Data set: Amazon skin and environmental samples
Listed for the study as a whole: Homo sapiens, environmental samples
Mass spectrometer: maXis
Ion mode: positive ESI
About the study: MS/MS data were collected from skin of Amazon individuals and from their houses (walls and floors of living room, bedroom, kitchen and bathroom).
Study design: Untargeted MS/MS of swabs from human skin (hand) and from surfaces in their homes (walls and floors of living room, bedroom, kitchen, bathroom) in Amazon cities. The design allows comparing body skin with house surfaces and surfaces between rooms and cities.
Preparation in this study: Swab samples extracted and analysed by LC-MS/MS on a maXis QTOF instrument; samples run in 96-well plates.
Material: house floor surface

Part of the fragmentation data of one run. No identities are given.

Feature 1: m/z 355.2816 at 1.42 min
#m/z (Th)	Int.
355.282	999
223.095	529
157.084	473
219.053	229
183.096	208
158.081	187
209.069	171
95.052	116
335.085	112
196.107	108
280.087	102
85.065	99
177.112	99
192.074	99
221.090	98
241.150	96
123.052	95
153.090	93
346.158	92
141.090	91
315.168	89
114.090	88
228.127	88
283.110	86
197.029	85
225.108	85
280.124	85
353.172	83

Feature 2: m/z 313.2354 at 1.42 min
#m/z (Th)	Int.
313.234	999
157.083	989
180.087	712
202.042	323
105.034	310
115.008	281
202.098	238
183.104	232
199.097	225
252.104	219
158.086	215
159.150	215
167.107	215
217.041	215
209.090	209
285.026	199
97.069	196
115.038	193
273.095	189
166.079	186
179.018	186
195.031	186
296.079	186
187.005	183
249.187	183
168.106	180
229.950	180
206.068	176

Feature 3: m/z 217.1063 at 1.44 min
#m/z (Th)	Int.
217.105	999
157.087	428
183.092	428
111.077	424
159.100	386
109.100	340
156.086	311
112.077	290
147.058	285
105.039	277
154.070	273
105.011	269
155.104	269
201.109	269
155.076	264
173.047	264
159.033	256
181.059	256
171.060	252
147.079	243
201.088	239
156.103	235
181.123	235
161.065	231
119.086	222
205.074	222
121.066	218
175.074	214

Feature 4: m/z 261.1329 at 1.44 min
#m/z (Th)	Int.
261.132	999
132.102	278
195.075	176
170.979	127
215.089	119
114.064	116
179.083	114
180.076	113
167.108	106
245.047	106
217.132	105
233.084	105
133.024	103
158.113	103
143.109	97
185.086	95
153.026	94
181.051	94
257.291	94
113.024	91
163.059	89
201.115	89
82.073	87
99.083	87
186.112	86
219.049	86
220.971	86
193.991	84

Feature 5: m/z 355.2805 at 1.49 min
#m/z (Th)	Int.
355.282	999
157.086	695
183.102	388
223.093	272
199.095	240
219.054	224
195.065	188
155.116	162
95.085	154
339.118	154
197.051	152
173.052	138
237.066	134
163.048	132
189.099	126
228.145	124
238.033	124
338.083	122
109.100	120
197.075	120
353.156	120
203.072	118
191.059	116
262.104	116
110.977	112
118.947	112
285.023	110
129.974	108

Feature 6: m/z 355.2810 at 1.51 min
#m/z (Th)	Int.
355.280	999
157.084	632
223.092	444
183.101	278
181.085	186
167.090	159
182.120	155
221.085	148
261.155	146
91.037	137
207.077	132
287.114	130
149.024	123
158.090	123
277.134	123
243.024	121
195.070	117
226.104	116
180.137	112
191.059	112
199.063	108
215.060	108
99.079	107
196.070	107
293.986	107
85.028	105
179.104	105
303.085	105

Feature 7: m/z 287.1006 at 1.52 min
#m/z (Th)	Int.
287.103	999
157.087	559
154.075	264
285.273	257
223.076	250
221.078	225
243.071	221
247.057	221
129.053	218
171.070	215
258.089	208
121.104	199
124.086	199
148.038	199
203.043	199
95.083	189
133.059	185
134.056	185
222.084	185
226.122	185
271.193	179
285.193	179
85.101	176
193.087	176
143.083	172
214.049	172
241.125	172
135.013	169

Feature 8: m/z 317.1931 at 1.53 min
#m/z (Th)	Int.
157.084	999
183.099	315
158.085	150
143.111	96
167.087	95
155.074	75
133.091	70
158.152	70
199.024	70
288.109	70
287.155	68
214.043	66
232.014	66
313.205	66
259.141	64
172.003	62
207.991	62
147.113	60
195.097	60
130.049	59
138.065	59
256.119	59
114.066	58
187.062	58
183.063	57
124.002	56
217.050	55
279.140	55

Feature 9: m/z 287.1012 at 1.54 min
#m/z (Th)	Int.
287.105	999
209.153	526
157.082	454
260.006	410
253.188	400
216.032	369
227.116	369
208.022	356
221.104	351
105.035	342
111.088	342
184.086	342
259.138	333
285.207	315
201.076	292
103.076	279
269.105	266
268.163	252
285.097	252
120.082	248
127.038	248
244.110	248
251.133	248
154.051	243
214.113	243
219.968	243
221.045	239
228.115	239

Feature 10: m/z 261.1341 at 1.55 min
#m/z (Th)	Int.
261.132	999
132.101	365
95.089	182
227.080	180
89.064	175
237.062	175
154.078	168
153.139	166
138.063	161
141.088	161
195.094	157
165.081	155
211.171	155
187.071	150
216.979	150
150.089	148
169.089	143
244.094	143
151.095	141
194.068	141
199.099	141
183.006	136
181.088	134
244.116	134
222.087	131
121.060	129
167.077	129
96.076	127

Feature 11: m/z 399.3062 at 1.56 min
#m/z (Th)	Int.
399.309	999
299.164	408
265.139	367
157.084	305
241.143	289
218.082	199
267.151	199
181.003	188
228.113	188
183.103	186
208.094	186
175.108	183
343.175	168
244.092	160
193.081	157
197.078	157
229.037	157
236.028	157
231.172	155
237.079	152
211.098	150
261.126	150
105.035	147
159.176	147
268.160	147
114.062	145
158.089	145
162.058	145

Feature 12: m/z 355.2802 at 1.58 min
#m/z (Th)	Int.
355.282	999
157.084	801
183.100	421
223.095	330
237.061	246
174.050	163
187.090	163
333.217	161
169.074	157
195.064	155
197.076	155
163.039	151
221.082	149
199.080	145
244.073	140
177.050	138
133.063	130
307.146	128
114.064	126
143.052	124
205.085	124
123.122	118
189.039	118
209.050	118
224.015	116
161.087	114
277.131	114
296.069	114

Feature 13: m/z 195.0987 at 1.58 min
#m/z (Th)	Int.
195.095	999
105.031	601
89.060	471
169.017	392
117.092	380
155.017	380
177.012	369
113.943	352
136.070	352
155.070	335
172.958	335
93.032	329
174.074	329
130.980	324
129.101	312
153.095	301
157.001	301
153.054	295
105.072	290
122.066	290
135.099	290
136.101	284
148.990	284
178.073	284
139.038	278
155.000	272
179.072	272
156.983	267

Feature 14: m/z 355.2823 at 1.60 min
#m/z (Th)	Int.
355.281	999
157.085	686
183.097	458
221.077	261
195.056	250
219.055	245
223.095	228
220.050	206
219.110	182
181.121	173
231.064	171
189.085	162
217.105	162
237.067	162
245.099	162
158.080	156
205.125	156
177.055	153
235.119	153
255.128	149
180.067	145
329.183	145
153.073	142
285.108	142
322.152	142
148.077	136
256.043	136
208.154	134

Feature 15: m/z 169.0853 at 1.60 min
#m/z (Th)	Int.
169.084	999
107.009	644
125.063	628
152.115	611
109.065	594
111.082	594
128.059	586
151.076	586
144.968	578
141.085	562
133.073	553
153.043	520
141.050	512
105.066	503
116.965	496
86.058	487
127.105	487
151.035	487
93.070	479
107.083	479
142.062	462
150.089	462
123.043	429
109.027	413
126.955	413
139.985	396
152.081	396
128.019	388

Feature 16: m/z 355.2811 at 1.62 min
#m/z (Th)	Int.
355.285	999
223.093	786
157.083	739
237.071	244
183.100	227
219.054	204
338.200	204
109.065	188
143.110	181
189.044	174
248.093	174
162.053	171
169.046	166
224.091	160
195.067	155
307.137	143
180.087	141
153.058	136
277.135	136
227.077	134
110.070	131
171.143	131
172.115	131
182.074	131
183.066	131
184.097	131
241.017	131
76.038	127

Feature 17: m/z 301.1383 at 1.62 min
#m/z (Th)	Int.
114.070	999
137.059	972
153.028	836
253.065	736
154.080	709
130.056	663
134.065	663
232.092	627
183.106	600
213.044	600
178.073	590
180.028	590
132.070	582
188.078	582
189.017	582
223.054	582
167.079	572
277.035	572
131.894	563
188.034	554
241.120	554
200.024	545
258.092	545
198.122	536
258.259	536
198.025	527
105.035	518
120.082	518

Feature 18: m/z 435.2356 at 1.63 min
#m/z (Th)	Int.
157.084	999
303.119	310
301.140	233
411.190	230
225.059	211
377.167	211
421.354	200
210.115	192
303.154	189
188.073	187
235.024	184
153.144	178
191.034	178
183.101	173
189.023	173
223.045	170
235.131	170
305.228	167
96.045	165
180.065	165
245.074	159
189.083	156
213.082	156
259.036	156
161.060	154
399.276	151
190.052	148
273.121	148

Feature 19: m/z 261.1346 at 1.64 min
#m/z (Th)	Int.
261.134	999
239.775	213
219.052	198
203.134	188
95.050	180
243.094	177
118.071	172
182.090	172
144.115	170
170.073	167
199.066	167
201.141	167
132.103	165
195.097	162
244.126	160
154.135	157
185.113	157
208.039	155
89.060	152
153.085	150
218.987	150
245.154	150
186.093	147
211.171	147
215.144	142
237.062	142
243.055	140
243.133	140

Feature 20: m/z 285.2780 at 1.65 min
#m/z (Th)	Int.
285.280	999
172.070	685
114.067	657
263.089	496
224.145	482
225.188	482
153.058	461
207.146	454
176.070	447
267.190	447
142.943	440
205.088	440
193.125	433
263.060	433
115.085	426
265.079	426
183.098	419
152.081	391
225.122	384
210.201	377
266.249	377
143.109	370
166.094	363
283.183	363
137.095	356
149.029	356
228.106	356
157.083	349

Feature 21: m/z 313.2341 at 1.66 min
#m/z (Th)	Int.
157.084	999
313.235	623
180.073	267
183.096	254
189.129	229
180.090	225
181.086	211
223.113	180
294.208	174
91.056	171
159.098	158
199.032	158
231.097	158
286.031	156
181.059	154
151.037	151
212.167	149
233.093	149
252.167	149
179.087	147
197.030	147
287.094	138
279.190	136
294.082	136
202.095	134
272.261	134
311.101	134
169.051	129

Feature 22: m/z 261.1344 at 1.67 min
#m/z (Th)	Int.
261.132	999
183.100	191
209.096	171
125.096	169
167.082	166
86.065	150
180.093	150
109.067	144
204.070	140
139.077	138
198.111	138
133.104	136
143.106	136
161.090	134
97.063	132
132.101	132
244.160	132
181.053	130
244.114	130
84.048	128
115.030	124
200.021	124
192.030	122
219.032	122
227.168	120
153.055	118
182.122	118
189.126	118

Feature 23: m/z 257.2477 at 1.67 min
#m/z (Th)	Int.
257.251	999
176.088	278
187.111	274
97.100	239
201.186	236
145.126	229
89.028	222
239.239	222
153.127	219
167.146	219
95.047	215
99.043	215
109.100	215
215.153	215
186.096	212
109.064	208
170.063	208
179.066	208
109.031	205
167.087	205
114.047	201
245.155	201
133.098	194
111.044	191
142.095	191
154.083	187
215.194	187
98.065	184

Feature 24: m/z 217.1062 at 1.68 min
#m/z (Th)	Int.
217.104	999
157.082	353
169.053	310
199.103	256
158.099	253
171.159	223
199.133	213
156.083	210
172.135	206
200.088	206
208.097	206
124.044	203
143.112	200
176.933	200
179.045	200
201.138	196
101.004	193
107.080	193
174.953	193
139.113	190
124.006	186
144.083	183
155.074	183
97.067	180
196.084	176
193.039	173
200.116	173
142.088	170

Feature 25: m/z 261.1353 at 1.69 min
#m/z (Th)	Int.
261.132	999
169.082	190
127.051	172
208.105	164
130.053	137
170.081	129
165.089	127
180.092	127
171.023	115
215.144	114
105.031	110
144.103	109
183.098	105
186.044	105
224.136	105
89.066	102
194.071	102
130.998	100
157.081	100
191.147	100
243.029	100
111.077	99
169.040	99
138.058	97
141.096	97
187.095	97
162.083	94
207.137	94

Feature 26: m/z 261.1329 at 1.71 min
#m/z (Th)	Int.
261.131	999
132.103	309
153.092	195
97.069	147
171.091	143
143.109	141
109.100	139
144.072	139
154.078	137
222.010	135
155.143	133
244.115	133
141.097	129
237.064	129
245.183	129
84.045	127
191.111	127
199.010	125
216.102	125
219.056	125
236.068	125
221.082	123
198.117	121
199.063	121
167.046	119
86.093	117
173.050	115
202.042	113

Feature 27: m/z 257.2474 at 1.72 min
#m/z (Th)	Int.
257.250	999
239.143	813
97.065	711
156.138	608
221.080	563
181.121	461
182.070	448
117.091	435
229.028	429
238.155	429
95.049	416
98.970	416
125.058	416
179.102	410
185.053	397
199.066	391
179.080	384
216.032	384
167.087	378
203.179	378
223.131	378
169.064	371
99.045	365
237.136	365
173.097	359
213.189	359
241.094	352
105.040	346

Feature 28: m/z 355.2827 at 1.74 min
#m/z (Th)	Int.
355.283	999
157.086	644
183.098	316
181.080	186
195.098	169
223.093	169
277.130	136
165.096	133
293.162	133
199.097	128
163.110	121
127.083	118
197.124	118
348.199	118
146.995	111
114.067	109
130.165	108
145.102	103
161.065	103
182.063	101
257.072	101
162.057	99
249.149	99
193.084	98
105.035	96
139.116	96
209.102	96
353.266	96

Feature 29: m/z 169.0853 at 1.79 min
#m/z (Th)	Int.
169.088	999
151.078	751
138.047	539
135.036	527
109.027	472
153.098	448
116.976	418
127.076	400
125.100	387
148.041	382
117.036	357
122.101	357
142.055	357
113.966	339
152.039	333
85.028	327
142.998	327
167.054	327
95.083	321
126.029	315
113.988	309
124.088	309
93.034	291
123.078	291
149.980	291
97.063	285
109.077	279
126.096	279

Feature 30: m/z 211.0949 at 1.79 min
#m/z (Th)	Int.
211.091	999
135.080	434
153.090	397
146.069	329
140.065	292
135.119	288
187.084	270
149.078	262
151.121	262
169.128	258
193.061	247
95.089	232
193.160	232
137.093	228
199.069	228
170.063	225
133.102	221
109.031	217
99.047	213
101.026	210
187.125	206
147.116	202
120.084	198
124.073	195
152.071	195
153.056	195
201.099	195
87.045	191
